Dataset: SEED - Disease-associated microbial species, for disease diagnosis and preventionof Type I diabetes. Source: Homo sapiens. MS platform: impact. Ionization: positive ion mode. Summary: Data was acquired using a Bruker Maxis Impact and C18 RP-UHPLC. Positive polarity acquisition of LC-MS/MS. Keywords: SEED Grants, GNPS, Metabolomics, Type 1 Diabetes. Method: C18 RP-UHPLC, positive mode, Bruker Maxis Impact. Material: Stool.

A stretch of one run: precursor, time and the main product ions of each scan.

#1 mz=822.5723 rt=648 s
158.9638 1
216.9221 2
226.9515 3
380.2474 1
467.3159 2
496.3313 2
583.3962 1
628.7586 1
629.0976 2
685.5147 4
686.5198 2
753.4916 1
764.2004 6
764.5378 7
764.8705 7
765.1993 3
802.8937 1
803.5626 2
820.6824 1
820.7957 1
820.9486 1
822.5730 100

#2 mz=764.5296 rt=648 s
226.9516 2
380.2458 1
409.2672 1
409.7664 1
438.2895 1
438.7907 1
447.2956 1
467.3101 1
496.3329 1
496.8342 1
525.3527 1
554.3736 1
679.4598 1
744.8484 2
745.1843 2
745.5129 1
764.5313 100

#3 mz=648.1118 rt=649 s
158.9635 5
226.9497 5
337.1059 36
338.1104 8
628.7635 100
629.0969 80
629.4335 47
629.7653 15
630.1056 5
648.1104 69

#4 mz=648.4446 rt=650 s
226.9506 6
243.9440 3
337.1060 59
338.1074 8
628.7649 91
629.0981 75
629.4323 39
629.7666 15
630.0902 6
646.7693 3
648.4447 100

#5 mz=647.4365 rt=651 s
226.9520 8
337.1062 48
338.1093 6
511.3218 3
628.7632 90
629.0250 3
629.0985 76
629.4307 36
629.7743 14
630.1097 4
645.4823 5
647.4402 100

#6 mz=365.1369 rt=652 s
90.9763 76
105.0345 3
158.9635 51
226.9516 28
243.0991 5
363.2095 3
365.1368 100

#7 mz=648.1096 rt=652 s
158.9635 1
226.9514 2
337.1058 14
338.1091 2
409.2699 1
467.3019 1
511.3161 1
628.7635 15
629.0993 13
629.4312 6
629.7699 2
630.1036 1
645.4405 1
645.5381 1
648.1104 100

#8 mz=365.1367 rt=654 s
90.9766 71
158.9633 52
161.0204 5
226.9533 19
243.0978 6
365.1372 100

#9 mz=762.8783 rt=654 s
216.9217 32
226.9523 100
352.8985 29
380.2422 18
389.2521 24
409.2677 38
438.2894 39
447.2959 22
467.3067 37
467.8131 22
496.3300 29
496.8336 18
505.3435 23
525.3538 37
554.3734 21
612.4072 18
737.5031 31
743.9998 25
744.8530 18
747.7048 19
759.5117 19

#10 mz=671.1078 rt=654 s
90.9757 3
129.9877 5
158.9655 7
197.9688 3
226.9514 12
265.9638 13
629.1025 4
647.4400 28
647.7730 20
648.0307 4
648.1102 89
648.4440 100
648.6526 4
648.7814 64
649.1141 31
649.4442 10
649.7795 4
667.4533 4

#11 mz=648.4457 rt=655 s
226.9514 1
337.1052 6
338.1109 1
389.2530 1
447.2954 1
467.3096 1
621.4182 1
628.7629 2
629.1010 2
629.4326 1
648.4460 100

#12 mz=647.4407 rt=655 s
158.9656 3
226.9501 2
337.1053 19
338.1098 3
389.2505 2
409.2688 2
438.2938 2
447.2914 3
496.3365 2
563.3732 2
621.4202 3
628.7651 7
629.1013 8
629.4279 3
647.4406 100

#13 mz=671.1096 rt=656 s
129.9874 8
158.9649 5
226.9520 11
265.9632 8
647.4395 20
647.7712 18
648.1130 88
648.4461 100
648.7801 75
649.1167 37
649.4480 12
649.7873 3

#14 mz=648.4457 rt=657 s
226.9521 1
337.1063 3
338.1096 1
628.7658 1
629.0929 1
648.4454 100

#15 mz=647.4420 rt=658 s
158.9616 3
226.9519 6
337.1049 23
371.2433 3
389.2561 5
409.2646 4
438.2894 4
438.7896 3
447.2928 6
467.3090 5
496.8372 3
505.3342 5
563.3802 4
621.4170 5
647.4390 100

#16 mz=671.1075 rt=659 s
158.9628 3
226.9519 5
265.9642 5
647.4392 6
647.7734 4
648.1114 89
648.4459 100
648.7801 65
649.1161 30
649.4488 9
649.7800 3

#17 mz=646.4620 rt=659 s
186.1240 47
226.9502 25
313.2009 42
331.2123 32
337.1062 100
380.2437 36
389.2532 80
409.2709 43
438.2900 62
438.7894 39
447.2947 42
467.3093 35
467.8077 31
496.3296 43
505.3364 48
525.8592 42
563.3831 51
621.4202 58

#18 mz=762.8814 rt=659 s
117.0916 21
157.1065 23
216.9209 28
226.9514 100
389.2605 27
409.2706 68
438.2899 46
438.7871 23
447.3004 22
467.3093 43
467.8116 23
496.3364 41
496.8329 26
525.3486 28
525.8521 30
554.3755 35
554.8751 24
621.4212 21
737.5066 25
738.5127 23
743.7568 25
759.5226 32

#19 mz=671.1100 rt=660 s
226.9512 5
647.4403 4
648.0168 3
648.1125 92
648.4464 100
648.7806 71
649.1156 31
649.4500 10
649.7859 4

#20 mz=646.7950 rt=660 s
337.1042 100
351.2250 19
380.2468 31
389.2540 39
409.7721 26
438.2909 33
438.7926 25
447.2951 41
467.3078 23
496.3338 28
496.8333 23
505.3386 35
525.3566 18
563.3790 29
621.4210 31
622.4218 18
643.4622 17
643.5539 26

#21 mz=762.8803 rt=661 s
158.9652 28
186.1251 18
216.9216 29
226.9527 100
352.8976 26
380.2492 23
409.2676 45
438.2898 52
438.7890 24
467.3102 63
467.8102 24
496.3320 41
496.8311 28
525.3497 37
554.3748 19
563.3730 18
583.3958 19
612.4211 27
648.1048 19
737.5015 26
759.5262 28

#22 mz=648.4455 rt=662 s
337.1060 1
648.4455 100

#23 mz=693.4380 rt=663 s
90.9759 5
158.9643 24
216.9217 27
218.9187 9
226.9513 54
354.8955 6
648.1099 88
648.4470 100
648.7784 85
649.1151 33
649.4449 14
667.1248 7
667.4583 5
667.7864 15
668.1193 6
668.4579 6
690.6204 9
690.8011 6
691.1282 9
691.4664 46
691.6265 7
691.7980 56

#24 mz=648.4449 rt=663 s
337.1059 2
648.4454 100

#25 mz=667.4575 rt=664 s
158.9646 4
226.9500 8
648.1109 100
648.4453 92
648.7792 48
649.1147 24
649.4470 6
664.4711 5
664.6008 5
665.5716 14
667.4593 27

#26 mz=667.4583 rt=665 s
158.9648 4
226.9528 9
648.1118 100
648.4456 99
648.7809 58
649.1129 19
649.4481 5
664.4740 7
664.6057 8
665.4876 4
665.5714 18
667.4585 52

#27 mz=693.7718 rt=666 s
158.9651 13
216.9238 21
218.9181 11
226.9518 69
265.9596 9
352.8980 10
648.1118 73
648.4446 100
648.7784 56
649.1096 33
649.4489 11
667.4596 23
667.7416 7
667.7932 35
668.1270 31
668.4648 11
668.8000 8
690.6219 9
691.4685 67
691.6081 9
691.7983 59
692.1360 51

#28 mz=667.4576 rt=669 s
90.9753 1
158.9644 2
226.9505 4
265.9702 1
438.2924 1
642.7672 1
648.1117 22
648.4462 22
648.7825 14
649.1195 5
649.4501 2
664.4748 3
664.6036 5
665.4662 2
665.5728 10
667.4578 100

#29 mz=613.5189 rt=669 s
90.9758 6
158.9664 6
174.9428 4
216.9211 8
226.9513 10
303.2283 6
333.2756 17
610.5311 5
611.4960 5
611.5470 6
613.5187 100

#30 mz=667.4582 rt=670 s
158.9640 2
226.9524 4
389.2509 1
648.1122 12
648.4458 9
648.7796 7
649.1154 3
649.4519 1
664.4712 3
664.6008 3
665.4721 1
665.5745 7
667.4592 100

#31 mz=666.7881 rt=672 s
90.9778 3
158.9648 7
226.9513 15
265.9634 3
389.2509 3
467.3111 3
496.3333 3
505.3307 3
563.3799 2
621.4265 4
648.1118 18
648.4479 19
648.7808 6
662.5811 3
663.2143 3
663.4672 18
663.5906 9
664.4730 13
664.5323 4
664.6028 14
666.7877 100

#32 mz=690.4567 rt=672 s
216.9221 5
226.9511 14
648.1161 4
666.7909 12
667.1200 14
667.4590 94
667.7916 100
668.1263 60
668.4620 35
668.7967 11
669.1226 4

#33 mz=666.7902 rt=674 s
158.9652 6
226.9503 15
389.2554 4
438.2857 7
447.2932 5
467.3224 4
496.3243 4
505.3420 7
563.3834 5
621.4230 5
648.1161 9
648.4442 12
648.7788 6
662.5532 5
662.5999 4
663.1830 4
663.4637 22
663.5391 7
663.5967 15
664.4654 17
664.6016 18
666.7893 100

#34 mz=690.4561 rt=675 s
226.9519 6
666.7889 5
667.1201 5
667.4591 98
667.7937 100
668.1271 66
668.4620 33
668.7933 14

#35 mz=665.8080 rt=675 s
117.0891 10
158.9652 17
226.9521 43
389.2505 11
409.2674 14
447.2956 18
467.3063 17
467.8099 10
496.3309 11
505.3354 12
554.3802 9
563.3766 13
621.4161 14
662.5893 65
662.9495 13
663.1997 10
663.3676 9
663.4655 100
663.5308 26
663.5921 45

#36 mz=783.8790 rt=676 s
226.9520 8
243.9416 2
667.4601 3
764.1979 58
764.5297 65
764.8663 35
765.2000 18
765.5284 6
765.8672 3
780.5377 5
783.8793 100

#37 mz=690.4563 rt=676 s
226.9516 6
667.1222 4
667.4588 95
667.7928 100
668.1279 69
668.4637 31
668.7949 12
669.1257 3

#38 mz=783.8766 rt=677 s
226.9514 9
242.9228 2
667.4587 2
667.7925 2
764.1970 44
764.3272 2
764.5317 59
764.7922 3
764.8666 37
765.1990 16
765.5316 7
765.8793 3
780.2731 2
780.5232 3
783.8784 100

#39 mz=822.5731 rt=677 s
158.9664 3
226.9515 8
265.9614 2
362.9281 2
380.2456 1
430.9177 2
667.4609 2
667.7823 2
764.2023 5
764.5347 8
764.8575 6
765.1998 3
802.2927 2
809.1597 1
820.6351 1
820.8477 2
822.5724 100

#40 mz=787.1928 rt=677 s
226.9524 10
764.1954 34
764.5313 33
764.8642 22
765.1996 13
765.5337 4
783.5432 56
783.7862 4
783.8776 100
784.2122 68
784.5452 31
784.8785 14
785.2158 3

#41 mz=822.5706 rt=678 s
158.9657 3
216.9235 1
226.9517 11
265.9586 2
362.9274 1
496.3344 2
667.4606 2
667.7837 2
751.5118 1
764.2033 4
764.5364 7
764.8693 4
765.2007 3
765.5195 2
783.5511 1
806.1556 1
808.5388 1
822.5740 100

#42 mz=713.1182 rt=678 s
226.9510 9
667.3755 5
667.4587 99
667.7064 5
667.7946 100
668.1264 55
668.4625 25
668.7972 18
686.8000 6
687.1410 7
709.4838 5
709.5935 5
710.1432 9
710.4783 8
710.5853 4
710.6252 6
710.7301 14
710.8102 27
710.9811 8
711.1485 37
711.2358 6
711.4827 25

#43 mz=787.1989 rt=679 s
226.9514 6
764.1978 25
764.5313 25
764.8654 18
765.2014 11
765.5362 5
783.5436 57
783.8788 100
784.2137 69
784.5480 37
784.8846 17
785.2122 6

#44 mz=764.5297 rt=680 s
101.0689 2
117.0903 1
157.1043 1
158.9646 1
216.9206 1
226.9512 3
294.9366 1
352.9025 1
362.9259 1
438.2922 1
496.3338 1
525.3517 1
668.4504 1
747.7054 1
764.5301 100

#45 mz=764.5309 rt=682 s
101.0716 3
117.0889 1
158.9639 2
216.9204 1
218.9185 1
226.9503 5
352.9017 1
353.0531 1
362.9291 1
409.2608 1
438.2875 1
667.4650 1
667.7897 1
736.0999 1
744.0074 1
747.7085 1
747.9111 1
761.9368 1
762.5184 1
762.5801 1
762.6160 1
764.5316 100

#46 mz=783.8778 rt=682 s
158.9650 1
226.9507 4
243.9388 1
351.2289 1
379.9163 1
389.2532 1
409.2683 1
667.4565 1
667.7843 1
668.1317 1
764.1961 13
764.5295 16
764.8637 12
765.2031 3
765.5305 2
765.8735 1
780.2740 1
780.5236 2
780.6147 1
780.7844 1
781.5416 1
783.8770 100

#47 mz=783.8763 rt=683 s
158.9641 1
226.9527 4
243.9360 1
265.9616 1
362.9269 1
389.2540 1
409.2682 1
438.2857 1
447.2894 1
467.3125 1
496.3311 1
667.7921 1
668.1223 1
764.1967 9
764.5307 10
764.8658 6
765.1978 3
765.5328 2
768.0469 1
780.5287 1
780.7755 1
783.8779 100

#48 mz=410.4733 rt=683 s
343.2242 3
410.4727 100

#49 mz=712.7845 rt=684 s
226.9491 12
265.9615 6
667.4589 94
667.7938 100
668.1245 62
668.4580 32
668.7879 11
669.1358 6
686.4729 18
686.8096 39
687.1376 49
687.4692 32
687.8073 12
709.4995 9
709.6130 6
710.0927 6
710.4779 14
710.7104 6
710.8078 41
710.9908 15
711.1498 48
711.2363 6

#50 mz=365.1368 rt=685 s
90.9766 97
105.0319 4
158.9637 66
226.9526 22
243.1001 8
363.2141 3
365.1364 100

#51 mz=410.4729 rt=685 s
410.4736 100

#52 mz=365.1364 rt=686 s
90.9765 95
158.9639 59
226.9521 25
243.1023 7
363.1740 3
365.1370 100

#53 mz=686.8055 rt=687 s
226.9483 2
667.4594 45
667.7920 44
668.1271 24
668.4644 11
668.7972 3
686.8051 100

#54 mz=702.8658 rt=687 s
90.9771 8
158.9643 18
226.9515 100
227.9535 5
294.9377 4
362.9278 11
365.1366 6
430.9126 6
676.7849 3
677.1268 5
699.7299 4
699.9716 4

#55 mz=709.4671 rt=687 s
129.9876 6
158.9629 4
216.9243 4
226.9507 12
265.9666 5
365.1373 39
366.1348 6
667.4596 34
667.7940 31
668.1241 10
668.4601 9
686.1340 34
686.4731 33
686.8054 76
687.1407 100
687.4741 57
687.8076 26
688.1395 8
706.4828 7
706.7448 4
706.9892 6
707.4946 47

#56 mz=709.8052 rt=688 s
226.9519 9
265.9661 5
365.1028 3
365.1376 30
366.1429 8
667.4615 20
667.7917 15
668.1324 9
668.4617 5
686.1342 24
686.4692 29
686.8065 100
687.1387 78
687.4726 58
687.8088 36
688.1503 11
688.4824 6
706.9711 4
707.4901 25
707.7348 3

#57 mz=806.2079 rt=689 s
158.9644 9
226.9519 30
265.9634 9
362.9273 7
764.5214 4
783.5469 76
783.8792 100
784.2144 79
784.5449 45
784.8801 23
785.2113 7
802.8997 4

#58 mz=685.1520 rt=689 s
226.9512 25
243.9425 7
438.2947 8
447.2883 6
496.3264 6
619.4404 6
621.4213 6
667.4590 100
667.7933 71
668.1307 18
668.4541 7
681.5935 9
683.4069 11
683.5797 5

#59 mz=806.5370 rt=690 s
158.9628 4
226.9514 21
265.9618 9
783.5414 78
783.8790 100
784.2137 57
784.5494 40
784.8828 16
785.2167 7

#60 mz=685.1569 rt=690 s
90.9758 14
158.9620 12
226.9532 32
371.2338 12
389.2516 16
438.2870 12
505.3414 11
583.3942 11
667.4570 100
667.7932 96
668.1206 45
679.4614 12
681.5811 14
683.4214 17

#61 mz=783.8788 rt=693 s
226.9513 1
265.9613 1
409.2699 1
467.3082 1
496.3280 1
764.1967 1
764.5311 1
764.8632 1
780.5269 1
783.8787 100

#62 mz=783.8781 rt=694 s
226.9503 2
265.9636 1
438.2852 1
525.3523 1
764.1962 1
764.5313 1
783.8784 100

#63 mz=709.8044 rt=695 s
365.1360 8
686.8068 89
687.1407 100
687.4753 63
687.8088 30
688.1461 14
706.4853 4
707.4968 6
